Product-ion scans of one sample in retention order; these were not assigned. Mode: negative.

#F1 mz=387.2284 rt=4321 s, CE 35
strong (>30%): 258.2794 259.1998 343.3333 344.3023
medium (5-30%): 167.1009 189.1109 190.2139 192.0873 215.1388 222.1544 230.9926 232.2513 242.1593 260.2599 273.3098 300.3051 301.3073 326.3123 327.3259 342.2687 370.2271 371.2518

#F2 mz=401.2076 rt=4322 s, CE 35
strong (>30%): 357.3147
medium (5-30%): 274.2175 314.3734
weak (<5%): 165.1382 192.1824 193.1720 203.1305 232.1413 234.1115 254.1823 255.1916 271.2668 339.2127 355.1348 383.3310

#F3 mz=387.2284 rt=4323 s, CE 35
strong (>30%): 258.2663 343.2929
medium (5-30%): 189.1037 231.2549 241.1750 257.0720 260.1810 300.3422 326.3025 341.1332
weak (<5%): 164.9327 166.9911 179.0880 192.0750 210.0060 215.1814 221.0540 243.2449 272.3406 325.2968 344.2908 369.2443

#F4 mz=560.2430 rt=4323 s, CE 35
strong (>30%): 254.1679 272.1927 394.3016 397.3298 508.5416 514.1957 516.4357 526.2689 542.3693
medium (5-30%): 235.9053 289.1469 304.9774 327.7546 346.3448 352.3274 362.1751 399.2325 400.2136 464.2949 482.3705 498.3430 524.3992

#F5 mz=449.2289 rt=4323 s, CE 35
strong (>30%): 241.0854 417.3013
medium (5-30%): 226.0169 373.3108 405.4193
weak (<5%): 252.2792 262.9621 287.2058 389.2878 390.3532 395.3242 403.8853 413.3042 414.2810 421.3300 431.3488

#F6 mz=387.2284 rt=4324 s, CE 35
strong (>30%): 222.0936 258.1740 259.2428 343.3213 344.3552
medium (5-30%): 189.1805 190.1859 231.1562 241.2645 242.1647 257.2729 260.2882 261.3024 272.2971 300.3364 301.3099 326.3420 327.2914 342.0834 370.3032 371.2588
weak (<5%): 203.9287

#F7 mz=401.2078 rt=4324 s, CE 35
strong (>30%): 357.2802
weak (<5%): 165.0867 189.2008 193.1918 203.1359 232.2050 245.2752 254.2113 255.2586 271.2450 272.3168 274.2335 314.3020 339.3277 355.1053 383.1422

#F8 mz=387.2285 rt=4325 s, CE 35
strong (>30%): 258.2062 343.2687
medium (5-30%): 189.1691 231.2502 241.1989 257.2860 260.3123 272.2923 300.2808 326.2927 341.2381
weak (<5%): 153.0246 167.0441 179.0854 192.0854 210.0808 215.2478 221.1791 284.3129 325.2615 368.7711 369.4005

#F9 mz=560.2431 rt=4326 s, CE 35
strong (>30%): 254.1514 397.4161 514.1327 526.3106 542.1786
medium (5-30%): 179.0190 272.1539 284.0433 305.3408 328.3268 344.3771 352.2441 394.2448 396.7453 407.4097 416.4751 439.2288 440.4668 464.3552 498.4778 508.2288 516.3810

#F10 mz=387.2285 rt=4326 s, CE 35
strong (>30%): 222.1107 258.1910 259.1938 300.2675 343.3295 344.2960
medium (5-30%): 167.1669 189.1169 190.1878 192.1994 215.2169 241.1549 242.1760 260.3212 261.2354 301.3135 326.2620 327.2322 342.2405 370.3186 371.3836
weak (<5%): 210.1219

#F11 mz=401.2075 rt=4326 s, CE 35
strong (>30%): 357.2662
weak (<5%): 165.0233 166.8708 189.1694 203.1622 229.2082 232.0688 234.1370 254.2912 271.1018 272.2157 274.2337 314.3339 339.1816 355.3995 358.3967 383.2904

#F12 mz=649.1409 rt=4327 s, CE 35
strong (>30%): 605.2460
medium (5-30%): 512.7087 527.3651 603.1862 630.3664 631.4038
weak (<5%): 242.1979 243.2611 327.2509 396.7219 411.9764 413.2015 452.3832 475.5609 497.1236 519.9594 539.5784 549.5720 568.1735 575.0638 613.7235 618.8571

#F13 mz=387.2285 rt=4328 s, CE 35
strong (>30%): 258.1438 343.2974
medium (5-30%): 189.1311 231.2360 260.2018 272.2272 300.2765 341.1827
weak (<5%): 153.0604 167.0547 178.9078 192.1030 210.0748 215.2526 221.1762 241.2289 284.2662 325.3933 326.3263 344.1689 369.3869 371.4180

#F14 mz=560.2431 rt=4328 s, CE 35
strong (>30%): 254.2132 397.2721 514.1070 516.3661 526.2633 542.3107
medium (5-30%): 201.7793 210.0895 272.1332 286.8873 305.1650 307.9528 322.7810 328.1317 353.1651 377.1913 394.1355 398.2772 464.0662 482.5301 486.2797 498.3282

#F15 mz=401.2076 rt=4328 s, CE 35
strong (>30%): 357.3059
medium (5-30%): 274.1785
weak (<5%): 165.1201 167.0228 189.1572 203.2159 229.0711 232.0751 234.2911 254.2298 255.2308 271.1754 314.3884 339.2779 373.4515 383.3614

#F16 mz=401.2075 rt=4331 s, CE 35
strong (>30%): 357.2820
medium (5-30%): 314.3011
weak (<5%): 165.1510 189.1883 193.1575 203.1987 232.1237 234.1769 254.1755 255.2287 271.2731 272.1566 274.1812 286.3031 339.3040 355.3123

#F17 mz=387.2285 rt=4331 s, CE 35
strong (>30%): 222.1332 258.2025 300.2683 343.3397 344.3249
medium (5-30%): 189.1234 204.0870 259.3223 260.3050 326.3024 342.1996 370.1756 371.2774
weak (<5%): 166.9670 177.9820 190.2065 215.1411 231.2043 241.2499 257.1599 261.2934 272.2899

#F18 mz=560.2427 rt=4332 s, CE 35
strong (>30%): 254.2073 328.2898 482.3771 485.4138 508.3115 514.1946 515.1653 516.3776 526.2115 532.2925 542.2958
medium (5-30%): 171.0442 265.0565 270.2147 287.9480 346.8714 431.2960 441.3758 445.2104 499.6750 504.0933 524.5307

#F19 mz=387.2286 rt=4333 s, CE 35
strong (>30%): 258.1902 341.1389 343.2953
medium (5-30%): 189.1518 215.2538 231.1863 257.1065 260.2731 272.2574 300.2867 369.2738
weak (<5%): 153.0682 167.1746 179.1278 192.2205 210.1566 221.2164 241.1791 243.2303 284.2135 325.3530 371.4138

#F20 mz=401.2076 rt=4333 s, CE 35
strong (>30%): 357.2614
medium (5-30%): 314.2953
weak (<5%): 165.0837 167.0006 189.1700 193.0960 203.1876 229.2375 232.2030 254.1902 255.2827 272.2165 274.1749 286.3039 339.3630 355.1528 358.2008 383.2858

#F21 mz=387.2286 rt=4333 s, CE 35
strong (>30%): 222.0255 258.1899 344.2599
medium (5-30%): 189.1322 204.1298 259.3146 300.2563 343.2685 369.3179 370.3160
weak (<5%): 167.0311 178.2268 190.1228 215.2177 231.1676 241.1769 272.1884 273.2586 301.2533 326.1632 342.1553 371.3798

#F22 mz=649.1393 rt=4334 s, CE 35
strong (>30%): 605.3741
medium (5-30%): 401.1688 456.1926 521.3107 613.4879 614.2048 617.6883 627.5052 630.9638
weak (<5%): 273.9722 378.1418 407.0245 417.4379 459.2174 524.7873 585.6299 587.6161 589.3228 602.1771 618.5695 631.7328 633.1725

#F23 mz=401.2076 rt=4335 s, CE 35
strong (>30%): 357.2430
weak (<5%): 165.1538 167.0388 189.1147 192.1769 193.1884 203.2021 229.2869 232.1513 245.1769 255.2317 271.2761 272.2098 274.2961 314.2983 339.3391 383.3462

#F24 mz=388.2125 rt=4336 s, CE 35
strong (>30%): 222.0531 344.3073
medium (5-30%): 178.1158 204.0606 258.2067 259.3151 300.2721 343.4037 370.2528
weak (<5%): 150.0339 189.2118 191.9031 241.0736 260.2554 272.3342 284.1309 301.2847 316.2511 326.2623 342.1611 369.3243 371.4361

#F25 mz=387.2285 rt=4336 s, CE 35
strong (>30%): 258.2997 341.1307 343.3239
medium (5-30%): 189.1978 192.0391 221.2073 231.2222 241.2453 272.1153 300.2473 326.3456 369.2559 371.2465
weak (<5%): 152.9686 167.2018 191.0777 210.0369 215.0911 240.2782 284.2013 303.2202 372.3240

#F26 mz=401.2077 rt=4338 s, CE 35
strong (>30%): 357.2721
medium (5-30%): 314.2573
weak (<5%): 165.1199 189.1612 203.1592 229.1457 254.2585 255.1826 271.2596 272.2325 274.1489 286.2212 339.4003 355.2548 383.2620

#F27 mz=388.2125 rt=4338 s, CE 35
strong (>30%): 222.0851 300.2314 344.2821
medium (5-30%): 204.1426 258.2186 259.3194 342.1670 343.2705 370.3277
weak (<5%): 162.0625 178.1582 180.1061 188.9923 190.1278 215.1759 257.0778 261.3063 272.2143 316.2900 326.3626 328.1434 371.3899

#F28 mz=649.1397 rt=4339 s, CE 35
strong (>30%): 605.3399
medium (5-30%): 501.2459 631.0552 640.1703
weak (<5%): 375.1165 402.1310 406.4952 420.4514 441.4435 487.6778 519.5421 529.1362 535.3469 564.8129 590.9523 593.4374 602.7439 603.5814 612.4277 614.1266 616.7275 634.5341

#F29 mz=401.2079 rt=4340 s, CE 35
strong (>30%): 357.2957
medium (5-30%): 203.2325
weak (<5%): 165.0988 167.1068 189.1354 192.0901 229.2078 232.1295 234.2230 254.0465 254.9952 271.2733 272.2502 274.1739 286.3074 339.1983 355.3040 383.4050

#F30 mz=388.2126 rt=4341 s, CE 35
strong (>30%): 222.0496 300.2680
medium (5-30%): 204.0668 258.1370 342.1824 343.3566 344.2740 370.2542
weak (<5%): 149.8969 178.0957 180.0399 259.1801 260.2498 316.2957 326.0361 328.2318 341.3055 369.2757 371.2497

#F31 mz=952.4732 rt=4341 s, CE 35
strong (>30%): 645.4665 679.5206 816.3022 823.5215 934.4112
medium (5-30%): 306.2435 583.4808 609.5334 617.2762 627.2700 661.4482 662.4079 814.2984
weak (<5%): 601.3455 744.3864 795.4061 813.6409 815.2610 890.5948 916.7805 917.4722 935.3477

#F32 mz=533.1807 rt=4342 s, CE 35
strong (>30%): 193.0768 279.0884 299.0883 341.1115 415.3300 469.4233 477.1026 487.4625 497.5381 498.2366 503.4654 510.7995 516.2377
medium (5-30%): 178.0882 258.9228 286.1122 381.1377 383.3730 401.3043 458.2093 482.2620 515.2226

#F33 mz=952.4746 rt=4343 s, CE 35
strong (>30%): 645.4796 679.4105 823.5916 934.4112
medium (5-30%): 306.1119 583.4628 609.4587 661.6913 816.1579 935.3641
weak (<5%): 617.2112 627.5341 628.3970 643.2446 649.4250 674.8382 806.7353 814.2776 842.1068 859.3033 890.5129 915.4177

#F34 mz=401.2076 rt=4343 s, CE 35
strong (>30%): 357.2749
weak (<5%): 189.1542 203.2072 232.0244 255.3070 272.2892 274.2149 286.1695 339.1832 383.1505

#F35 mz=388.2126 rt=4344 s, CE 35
strong (>30%): 222.0634 300.3741
medium (5-30%): 204.0959 258.1666 342.2811 344.3075 370.2748 371.2765
weak (<5%): 160.0266 178.1216 232.1541 272.2749 298.2452 304.0687 316.2116 326.3296 328.3800 341.2341 352.3030 372.4569 373.2604

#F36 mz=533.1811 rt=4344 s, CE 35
strong (>30%): 193.0323 487.3170 495.9583 497.1946 514.9787
medium (5-30%): 241.0089 242.9018 246.0570 369.2889 423.0499 432.7120 471.1885 474.3318 479.2416 486.1535 488.0988 489.1185 498.5009 499.2523 516.4960 518.2997 519.4750

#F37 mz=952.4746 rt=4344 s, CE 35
strong (>30%): 646.3257 679.4095 680.4566 801.3543 934.5436 935.4695
medium (5-30%): 306.1522 597.4283 609.3732 610.6672 623.2648 625.2588 645.3666 662.3865 815.2316 817.1988 823.5554 824.6862 833.2624 891.6535 909.3809 921.4250

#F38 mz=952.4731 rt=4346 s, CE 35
strong (>30%): 645.4810 679.4498 934.3921
medium (5-30%): 306.1272 583.4732 627.4565 661.5349 816.0208 823.3438 935.3139
weak (<5%): 465.2300 571.8561 600.4520 609.5037 643.4847 644.8456 677.2276 788.5178 813.5095 814.4465 854.5894 890.8183

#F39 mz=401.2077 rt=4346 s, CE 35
strong (>30%): 357.2751
medium (5-30%): 314.3085
weak (<5%): 165.1243 189.1327 192.9058 203.1964 231.9747 245.1678 254.3171 271.1793 272.3151 274.1807 297.3001 339.1977 355.3043 373.3644 383.2435

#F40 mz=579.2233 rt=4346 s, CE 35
strong (>30%): 192.9997 561.3184 564.2173
medium (5-30%): 174.9591 179.1639 307.1829 337.3547 354.9276 356.3022 531.3654 533.0792 534.8734 546.5210 559.4708
weak (<5%): 178.1641 243.9623 317.3615 385.3301 445.5421 532.1377 536.1987 542.2955

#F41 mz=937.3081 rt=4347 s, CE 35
strong (>30%): 799.3329
weak (<5%): 493.3143 586.2965 772.7452 773.4152 782.8614 813.3502 893.3666 901.3458

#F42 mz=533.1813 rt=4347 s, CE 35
strong (>30%): 193.0308 339.1704 356.1068 487.4190 489.3450 496.3566 497.3727 498.2407 515.3931
medium (5-30%): 243.0660 287.0734 290.9727 329.2765 348.0690 440.3572 448.5475 458.6739 460.2947 462.2331 495.2354 516.2305 518.3956

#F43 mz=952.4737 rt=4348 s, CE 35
strong (>30%): 645.4019 679.3999 823.4002 934.4501
medium (5-30%): 306.0696 583.5787 609.4953 627.5275 661.3631 814.3407 816.1501 935.7770
weak (<5%): 499.0281 516.3631 563.2770 635.3281 797.8121 806.5793 859.3839 877.3176 890.5078 920.8915

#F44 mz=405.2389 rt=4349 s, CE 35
strong (>30%): 359.2885 361.2674
medium (5-30%): 233.2402 278.3114 343.3515
weak (<5%): 235.2225 260.2865 261.2793 341.3214 387.3644

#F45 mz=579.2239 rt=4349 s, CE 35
strong (>30%): 193.0884 561.2771
medium (5-30%): 174.9319 178.9678 207.0807 285.0865 299.3397 325.1189 340.2965 341.0145 355.1537 371.2188 412.0699 433.2021 447.2219 459.2011 531.4027 535.4141 541.3947 543.0446 564.1550 569.8147

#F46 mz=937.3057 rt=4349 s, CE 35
strong (>30%): 799.2431
weak (<5%): 540.3502 649.4351 653.1406 661.4034 663.4299 679.2126 757.3832 763.8920 773.3350 814.3546 882.6411 893.5907 919.2530

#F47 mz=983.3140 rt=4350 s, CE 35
strong (>30%): 609.3181 690.9915 845.1698 918.6370 939.5686 942.3949 962.0255
medium (5-30%): 450.5180 631.8207 652.9693 672.3940 683.5752 801.7681 814.8254 819.5060 849.4783 870.8246 877.5913 905.8013 906.4414 954.7697 965.5074

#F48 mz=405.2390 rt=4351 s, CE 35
strong (>30%): 361.2794
medium (5-30%): 233.2710 278.2568 359.2074
weak (<5%): 260.3093 261.3068 341.3965 343.3018 387.3184

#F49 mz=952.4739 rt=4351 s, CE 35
strong (>30%): 306.1456 645.3793 679.4499 823.3878 934.4602
medium (5-30%): 272.2557 583.5598 609.5290 627.5164 661.3931 663.2846 814.4803 908.3476 916.3109
weak (<5%): 529.2567 578.3993 626.2411 643.6188 650.4953 713.4323 800.4216 935.4478

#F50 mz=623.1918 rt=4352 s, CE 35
strong (>30%): 503.2567
medium (5-30%): 459.1257 579.1833
weak (<5%): 217.0333 306.1429 317.2991 365.2706 379.2862 427.2504 429.3306 443.3289 444.3426 489.4716 501.3343 555.0904 570.1355 577.0443 577.9924 588.3740 595.2470 604.3411 605.3692

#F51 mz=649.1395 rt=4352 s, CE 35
strong (>30%): 605.1962
medium (5-30%): 603.9503
weak (<5%): 247.0517 317.0673 343.2512 344.3264 397.1449 411.2154 439.7355 462.0712 493.0563 521.2343 539.6321 563.4491 565.1832 595.6401 603.0720 610.9527 612.6070 613.3474 617.8997 627.0775

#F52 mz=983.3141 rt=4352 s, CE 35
strong (>30%): 490.9227 609.0748 681.4104 827.4435 845.4694 899.5226 905.5282 913.2579 924.6470 938.2629 946.9116 965.1892 968.6233
medium (5-30%): 374.3241 458.3694 641.1216 790.3271 906.1775 921.6122 935.5361 947.5332 964.1055

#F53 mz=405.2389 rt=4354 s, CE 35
strong (>30%): 361.2924
medium (5-30%): 233.2504 278.1859 343.2975 359.2264
weak (<5%): 260.2624 261.2916 341.3311 387.3694

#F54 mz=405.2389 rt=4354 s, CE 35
strong (>30%): 361.3261 362.3699
medium (5-30%): 234.2373 360.1998
weak (<5%): 233.2744 260.2253 262.1386 278.2075 279.2803 310.8528 342.3586 344.3744 387.3819 388.3663

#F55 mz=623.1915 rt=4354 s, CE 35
strong (>30%): 503.2985
medium (5-30%): 217.0466 427.2974 444.3988 459.2329 579.3174 605.2353
weak (<5%): 317.1856 365.4307 429.2935 443.3792 488.8537 545.5318 547.2417 558.9726 570.3503 576.4595 578.4882 588.4919 595.4232 604.3001 609.5629

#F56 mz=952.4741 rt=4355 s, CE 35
strong (>30%): 645.5190 679.5104 934.4135
medium (5-30%): 306.1868 500.5065 563.6169 583.7516 591.1438 609.4733 627.2971 661.3292 678.0689 760.3374 772.2253 814.3247 815.9890 823.5906 860.4660 890.3252 890.9322 916.2235 920.9807

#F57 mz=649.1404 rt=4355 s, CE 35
strong (>30%): 605.3394
medium (5-30%): 511.8918 533.6633 602.9875
weak (<5%): 205.0205 269.2203 271.3044 272.9054 346.2384 374.2766 459.0902 499.2195 503.3768 513.4366 540.3476 553.7170 556.6431 586.8986 606.5506 613.3358 630.9238 631.5933

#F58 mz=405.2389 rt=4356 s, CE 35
strong (>30%): 361.3010
medium (5-30%): 233.2279 278.2355 359.2375
weak (<5%): 260.2674 261.2192 343.3163 387.3620

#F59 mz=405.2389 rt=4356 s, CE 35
strong (>30%): 361.2787 362.3381
medium (5-30%): 233.2329 234.2825 278.1958 360.2611
weak (<5%): 236.0622 260.2644 262.1435 279.3028 310.9611 317.2747 343.4218 344.3764 388.3186

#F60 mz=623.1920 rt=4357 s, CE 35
strong (>30%): 503.1711
medium (5-30%): 217.1550 427.1825 459.2177 579.3742
weak (<5%): 306.0905 428.3171 429.2807 444.2020 485.4963 501.4612 503.7843 527.1655 550.3749 570.4674 577.4700 578.6286 588.4333 595.1944 604.3259 605.2412 608.4869

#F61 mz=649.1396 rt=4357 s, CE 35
strong (>30%): 605.2869
medium (5-30%): 408.9661 603.1421
weak (<5%): 221.2743 272.2150 273.1950 335.0101 355.4138 385.2277 407.3592 451.3340 461.5202 495.3167 533.3126 535.4830 536.2663 548.1443 553.1600 568.3361 610.0708 631.8165 646.9628

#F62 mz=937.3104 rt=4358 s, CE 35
strong (>30%): 799.2258
medium (5-30%): 514.9780 649.4104 661.2543 773.3770 781.4135 800.3573 813.3133 817.2252 875.5807 892.8387 919.1440
weak (<5%): 633.3249 635.2970 645.3239 669.1865 675.1639 695.0335 757.2776 785.7883 890.0204 906.5096

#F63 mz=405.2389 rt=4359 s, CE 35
strong (>30%): 361.3051
medium (5-30%): 233.2396 278.2129 343.3282 359.2401
weak (<5%): 260.2200 261.2857 341.3969 387.3487

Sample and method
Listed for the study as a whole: Petroselinum crispum, blank sample
Acquired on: LTQ-FT (Thermo Fisher Scientific)
Sample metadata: organism: Petroselinum crispum; tissue: root; cultivar: Paramount
Project: LC-MS analysis of parsley
Repository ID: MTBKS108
